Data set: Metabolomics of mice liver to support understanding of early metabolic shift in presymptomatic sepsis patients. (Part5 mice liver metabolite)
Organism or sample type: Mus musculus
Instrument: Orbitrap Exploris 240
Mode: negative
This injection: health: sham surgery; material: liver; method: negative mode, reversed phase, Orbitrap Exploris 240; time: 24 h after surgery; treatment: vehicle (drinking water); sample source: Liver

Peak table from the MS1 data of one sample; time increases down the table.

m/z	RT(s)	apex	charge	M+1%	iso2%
221.025	76	3.6e4	-	-	-
135.030	76	2.1e5	-	-	-
260.089	76	1.2e5	-	-	-
308.099	76	1.2e5	-	-	-
194.104	76	1.1e5	-	-	-
197.067	76	8.2e4	-	-	-
269.088	76	4.4e4	-	-	-
159.869	77	2.2e5	-	-	-
162.983	77	1.7e5	-	-	-
162.077	77	1.5e5	-	-	-
178.881	77	1.4e5	-	-	-
344.102	77	4.8e4	-	-	-
230.126	77	4.8e4	-	-	-
343.046	77	4.3e4	-	-	-
442.041	77	3.5e4	-	-	-
164.039	78	1.6e5	-	-	-
263.077	78	1.1e5	-	-	-
323.099	78	7.1e4	-	-	-
174.088	78	6.7e4	-	-	-
350.071	78	4.3e4	-	-	-
239.949	78	4.0e4	-	-	-
236.078	78	4.0e4	-	-	-
116.035	78	3.9e4	-	-	-
274.051	78	3.3e4	-	-	-
313.950	78	2.0e5	1	13	30
335.929	78	1.7e5	-	-	-
377.086	78	1.4e5	-	-	-
341.109	78	1.3e5	-	-	-
307.915	78	1.2e5	-	-	-
297.955	78	9.8e4	-	-	-
272.054	78	8.7e4	-	-	-
301.926	78	7.2e4	-	-	-
357.104	78	6.9e4	-	-	-
275.002	78	6.4e4	-	-	-
455.103	78	5.4e4	-	-	-
343.960	78	4.6e4	-	-	-
161.009	78	4.4e4	-	-	-
379.082	78	4.0e4	-	-	-
214.996	78	3.9e4	-	-	-
265.949	78	3.5e4	-	-	-
441.034	78	3.4e4	-	-	-
307.984	78	3.3e4	-	-	-
244.142	79	1.5e5	-	-	-
277.905	79	1.1e5	-	-	-
343.892	79	8.2e4	-	-	-
293.968	79	5.7e4	-	-	-
265.015	79	4.4e4	-	-	-
213.889	79	4.2e4	-	-	-
285.936	79	3.8e4	-	-	-
219.009	79	3.8e4	-	-	-
326.928	79	3.8e4	-	-	-
177.041	80	2.0e5	-	-	-
195.811	80	1.9e5	-	-	-
247.963	80	1.6e5	-	-	-
199.805	80	1.2e5	-	-	-
265.929	80	9.3e4	-	-	-
271.915	80	7.5e4	-	-	-
185.845	80	7.3e4	-	-	-
213.017	80	6.5e4	-	-	-
301.906	80	5.8e4	-	-	-
296.917	80	5.0e4	-	-	-
158.847	80	4.7e4	-	-	-
290.046	80	3.5e4	-	-	-
308.971	80	1.8e5	-	-	-
175.072	80	1.7e5	-	-	-
220.083	80	1.6e5	-	-	-
344.948	80	1.5e5	-	-	-
283.939	80	1.5e5	-	-	-
216.099	80	1.4e5	-	-	-
284.947	80	1.4e5	-	-	-
313.881	80	1.4e5	-	-	-
274.919	80	1.4e5	-	-	-
257.819	80	1.4e5	-	-	-
255.822	80	1.3e5	-	-	-
233.078	80	1.0e5	-	-	-
423.963	80	9.6e4	-	-	-
346.945	80	9.5e4	-	-	-
168.836	80	8.8e4	-	-	-
453.974	80	8.5e4	-	-	-
172.830	80	7.6e4	-	-	-
380.924	80	7.3e4	-	-	-
369.898	80	7.1e4	-	-	-
254.986	80	7.1e4	-	-	-
319.000	80	6.5e4	-	-	-
365.086	80	6.4e4	-	-	-
310.895	80	6.2e4	-	-	-
382.922	80	6.1e4	-	-	-
307.892	80	6.0e4	-	-	-
417.997	80	5.7e4	-	-	-
266.088	80	5.7e4	-	-	-
310.968	80	5.1e4	-	-	-
387.986	80	4.0e4	-	-	-
152.002	81	1.3e5	-	-	-
110.976	81	1.1e5	-	-	-
368.059	81	7.7e4	-	-	-
259.816	81	5.1e4	-	-	-
290.172	81	3.8e4	-	-	-
114.031	82	8.0e4	-	-	-
254.935	82	5.6e4	-	-	-
97.004	82	5.0e4	-	-	-
196.941	82	4.5e4	-	-	-
256.933	82	3.4e4	-	-	-
189.957	82	1.6e5	-	-	-
225.934	82	1.0e5	-	-	-
181.925	82	9.9e4	-	-	-
235.963	82	6.2e4	-	-	-
219.899	82	5.6e4	-	-	-
274.152	82	3.9e4	-	-	-
152.120	83	2.1e5	-	-	-
300.040	83	1.4e5	-	-	-
166.029	83	7.6e4	-	-	-
161.004	83	4.0e4	-	-	-
126.881	84	1.6e5	-	-	-
170.871	84	1.3e5	-	-	-
136.910	84	1.2e5	-	-	-
180.973	84	1.2e5	-	-	-
128.878	84	1.0e5	-	-	-
172.868	84	8.1e4	-	-	-
180.900	84	8.1e4	-	-	-
349.868	84	8.0e4	-	-	-
273.121	84	6.0e4	-	-	-
246.955	84	4.0e4	-	-	-
138.907	84	3.9e4	-	-	-
105.019	84	3.5e4	-	-	-
182.897	84	3.5e4	-	-	-
261.073	84	1.6e5	-	-	-
183.848	84	1.2e5	-	-	-
187.861	84	9.9e4	-	-	-
246.109	84	6.5e4	-	-	-
189.858	84	5.9e4	-	-	-
238.858	84	5.4e4	-	-	-
558.065	84	4.0e4	-	-	-
240.855	84	4.0e4	-	-	-
207.837	85	1.9e5	-	-	-
205.840	85	1.8e5	-	-	-
219.846	85	1.6e5	-	-	-
229.874	85	1.1e5	-	-	-
221.843	85	1.0e5	-	-	-
161.850	85	8.2e4	-	-	-
219.863	85	6.8e4	-	-	-
163.847	85	6.6e4	-	-	-
209.834	85	5.3e4	-	-	-
323.099	85	5.2e4	-	-	-
301.905	85	4.8e4	-	-	-
187.874	85	4.4e4	-	-	-
311.934	85	4.0e4	-	-	-
265.851	85	3.9e4	-	-	-
231.871	85	3.8e4	-	-	-
233.078	86	1.2e5	-	-	-
175.072	86	5.9e4	-	-	-
213.017	86	4.4e4	-	-	-
131.046	86	3.6e4	-	-	-
170.833	86	1.5e5	-	-	-
488.980	86	1.2e5	-	-	-
302.147	86	8.5e4	-	-	-
504.951	86	7.6e4	-	-	-
585.957	86	5.5e4	-	-	-
525.986	86	4.1e4	-	-	-
147.030	86	4.0e4	-	-	-
174.829	86	3.7e4	-	-	-
543.990	86	3.7e4	-	-	-
554.018	86	3.6e4	-	-	-
101.024	87	1.6e5	-	-	-
339.838	87	1.4e5	1	18	-
505.099	87	1.4e5	1	22	-
457.078	87	1.3e5	-	-	-
482.037	87	1.2e5	1	26	24
459.045	87	1.1e5	-	-	-
263.077	87	1.0e5	-	-	-
134.988	87	9.2e4	-	-	-
449.042	87	7.2e4	-	-	-
729.230	87	4.8e4	-	-	-
586.964	87	4.5e4	-	-	-
185.057	87	4.3e4	-	-	-
545.184	87	4.0e4	-	-	-
221.067	88	2.3e5	-	-	-
159.077	88	1.7e5	-	-	-
431.005	88	1.2e5	-	-	-
219.099	88	8.8e4	-	-	-
143.035	88	8.4e4	-	-	-
203.067	88	7.8e4	-	-	-
439.087	88	7.7e4	-	-	-
466.124	88	7.2e4	-	-	-
527.138	88	6.1e4	-	-	-
262.935	88	5.4e4	-	-	-
241.926	88	5.3e4	-	-	-
160.061	88	5.0e4	-	-	-
266.088	88	4.0e4	-	-	-
247.923	88	3.5e4	-	-	-
417.917	88	1.8e5	-	-	-
555.089	88	1.6e5	-	-	-
283.078	88	1.5e5	-	-	-
259.986	88	1.4e5	-	-	-
510.092	88	1.3e5	-	-	-
445.120	88	1.3e5	-	-	-
239.930	88	1.2e5	-	-	-
249.958	88	7.1e4	-	-	-
433.002	88	4.3e4	-	-	-
249.920	88	4.1e4	-	-	-
772.114	90	2.2e5	1	30	45
429.997	90	1.8e5	-	-	-
469.967	90	1.2e5	1	16	-
505.945	90	1.1e5	-	-	-
540.959	90	9.8e4	1	18	36
463.979	90	7.3e4	-	-	-
431.994	90	6.7e4	-	-	-
487.035	90	6.2e4	-	-	-
808.090	90	5.4e4	-	-	-
210.884	90	5.3e4	-	-	-
544.074	90	4.8e4	-	-	-
509.021	90	4.1e4	-	-	-
212.882	90	3.8e4	-	-	-
411.073	90	3.8e4	-	-	-
210.950	90	3.6e4	-	-	-
490.978	90	3.5e4	-	-	-
344.947	90	1.9e5	1	11	60
275.908	90	1.7e5	-	-	-
247.962	90	1.5e5	-	-	-
119.035	90	1.1e5	-	-	-
220.083	90	1.0e5	-	-	-
354.976	90	9.1e4	-	-	-
319.000	90	7.0e4	-	-	-
308.971	90	6.0e4	-	-	-
365.005	90	5.6e4	-	-	-
580.051	90	5.0e4	-	-	-
380.925	90	4.5e4	-	-	-
303.922	91	1.1e5	-	-	-
357.104	91	6.2e4	-	-	-
311.099	91	4.9e4	-	-	-
435.963	91	3.5e4	-	-	-
313.950	92	4.5e4	-	-	-
271.895	92	3.5e4	-	-	-
116.929	92	2.3e5	-	-	-
88.040	92	1.6e5	-	-	-
170.941	92	1.3e5	-	-	-
154.947	92	7.3e4	-	-	-
602.080	92	6.6e4	1	62	-
347.075	92	4.9e4	-	-	-
617.155	93	2.0e5	-	-	-
173.009	93	1.7e5	-	-	-
566.158	93	1.6e5	-	-	-
99.009	93	1.1e5	-	-	-
343.995	93	9.8e4	-	-	-
479.000	93	9.0e4	-	-	-
541.136	93	8.6e4	-	-	-
254.015	93	8.4e4	-	-	-
191.020	93	8.3e4	-	-	-
377.958	93	7.9e4	-	-	-
287.002	93	7.5e4	-	-	-
129.019	93	6.8e4	-	-	-
299.919	93	5.4e4	-	-	-
208.986	93	4.9e4	-	-	-
111.009	93	4.6e4	-	-	-
142.999	93	4.0e4	-	-	-
315.885	94	1.5e5	-	-	-
317.882	94	8.2e4	-	-	-
279.908	94	7.2e4	-	-	-
289.937	94	6.2e4	-	-	-
325.914	94	5.7e4	-	-	-
253.131	94	5.1e4	-	-	-
166.018	95	2.1e5	-	-	-
221.902	95	1.9e5	-	-	-
215.937	95	1.1e5	-	-	-
257.879	95	1.1e5	-	-	-
177.913	95	7.0e4	-	-	-
259.876	95	6.5e4	-	-	-
115.004	96	1.9e5	-	-	-
232.939	96	4.8e4	-	-	-
222.910	96	4.7e4	-	-	-
125.018	97	1.1e5	-	-	-
183.848	97	9.0e4	-	-	-
207.051	97	7.7e4	-	-	-
228.081	97	7.3e4	-	-	-
566.158	97	6.2e4	-	-	-
238.858	97	5.5e4	-	-	-
637.184	97	4.4e4	-	-	-
228.960	97	3.9e4	-	-	-
275.089	97	2.0e5	1	11	-
628.027	97	7.6e4	1	21	54
638.057	97	3.9e4	-	-	-
259.816	97	3.7e4	-	-	-
331.916	97	3.4e4	-	-	-
100.934	98	1.9e5	-	-	-
197.808	98	1.2e5	-	-	-
255.822	98	9.9e4	-	-	-
257.819	98	9.6e4	-	-	-
119.908	98	4.3e4	-	-	-
219.845	99	2.1e5	-	-	-
221.842	100	1.4e5	-	-	-
189.870	100	1.1e5	-	-	-
352.853	102	5.7e4	-	-	-
116.928	103	2.1e5	-	-	-
163.941	103	1.6e5	-	-	-
163.847	104	1.9e5	-	-	-
161.850	104	1.9e5	-	-	-
219.863	104	1.8e5	-	-	-
199.899	104	1.7e5	-	-	-
187.873	104	1.6e5	-	-	-
123.902	104	1.4e5	-	-	-
153.913	104	1.4e5	-	-	-
129.867	104	1.3e5	-	-	-
238.875	104	1.1e5	-	-	-
223.902	104	1.1e5	-	-	-
133.907	104	1.1e5	-	-	-
123.878	104	9.7e4	-	-	-
293.885	104	9.3e4	-	-	-
213.873	104	9.2e4	-	-	-
265.890	104	8.7e4	-	-	-
248.904	104	8.3e4	-	-	-
143.884	104	7.1e4	-	-	-
228.846	104	6.9e4	-	-	-
283.856	104	6.8e4	-	-	-
252.916	104	6.6e4	-	-	-
275.919	104	6.5e4	-	-	-
144.923	104	6.3e4	-	-	-
165.844	104	6.1e4	-	-	-
230.843	104	5.4e4	-	-	-
169.907	104	5.0e4	-	-	-
210.879	104	4.9e4	-	-	-
155.910	104	4.8e4	-	-	-
463.794	104	4.7e4	-	-	-
285.853	104	4.6e4	-	-	-
145.881	104	4.5e4	-	-	-
157.863	104	4.4e4	-	-	-
195.907	104	3.7e4	-	-	-
309.856	104	3.5e4	-	-	-
203.844	104	3.3e4	-	-	-
91.912	105	6.8e4	-	-	-
656.715	105	6.1e4	1	36	20
201.136	105	1.6e5	-	-	-
180.900	105	1.4e5	-	-	-
336.859	105	1.4e5	-	-	-
307.856	105	1.2e5	-	-	-
511.793	105	1.1e5	1	25	-
465.787	105	9.0e4	1	31	-
494.790	105	6.4e4	-	-	-
257.914	105	6.3e4	-	-	-
344.866	105	6.3e4	-	-	-
210.884	105	4.5e4	-	-	-
315.864	105	4.0e4	-	-	-
308.864	105	3.9e4	-	-	-
98.907	105	3.5e4	-	-	-
212.882	105	3.4e4	-	-	-
226.900	106	5.5e4	-	-	-
182.897	106	5.4e4	-	-	-
453.786	106	5.0e4	-	-	-
242.888	106	4.3e4	-	-	-
179.936	107	1.3e5	-	-	-
230.115	107	8.9e4	-	-	-
141.913	107	5.3e4	-	-	-
461.795	107	4.3e4	-	-	-
498.785	107	3.8e4	-	-	-
116.928	108	2.0e5	-	-	-
711.221	108	1.3e5	1	24	-
148.879	108	8.3e4	-	-	-
303.913	108	5.3e4	-	-	-
220.909	108	5.3e4	-	-	-
240.872	108	4.5e4	-	-	-
171.879	108	3.6e4	-	-	-
236.930	108	9.4e4	-	-	-
254.982	108	5.3e4	-	-	-
122.894	108	4.1e4	-	-	-
348.859	109	2.0e5	-	-	-
101.941	109	1.3e5	-	-	-
274.859	109	7.5e4	-	-	-
117.936	109	3.8e4	-	-	-
160.893	109	3.6e4	-	-	-
304.869	110	2.0e5	-	-	-
251.973	110	2.0e5	-	-	-
126.881	110	1.5e5	-	-	-
582.866	110	1.4e5	1	24	-
240.937	110	1.4e5	-	-	-
143.935	110	1.3e5	-	-	-
307.000	110	1.1e5	-	-	-
242.934	110	1.0e5	-	-	-
374.987	110	9.9e4	-	-	-
252.962	110	9.7e4	-	-	-
318.953	110	9.7e4	-	-	-
361.136	110	9.3e4	-	-	-
258.999	110	9.0e4	-	-	-
273.972	110	8.8e4	-	-	-
653.940	110	8.6e4	-	-	-
103.920	110	7.7e4	-	-	-
373.927	110	7.5e4	-	-	-
213.918	110	7.4e4	-	-	-
241.945	110	7.3e4	-	-	-
242.015	110	6.4e4	-	-	-
378.929	110	6.2e4	-	-	-
276.913	110	5.6e4	-	-	-
407.932	110	5.6e4	-	-	-
185.947	110	4.7e4	-	-	-
146.931	110	4.5e4	-	-	-
277.984	110	4.5e4	-	-	-
106.944	110	4.4e4	-	-	-
143.952	110	4.1e4	-	-	-
87.925	110	4.1e4	-	-	-
303.005	110	4.0e4	-	-	-
218.013	110	4.0e4	-	-	-
203.889	110	3.8e4	-	-	-
89.941	110	3.8e4	-	-	-
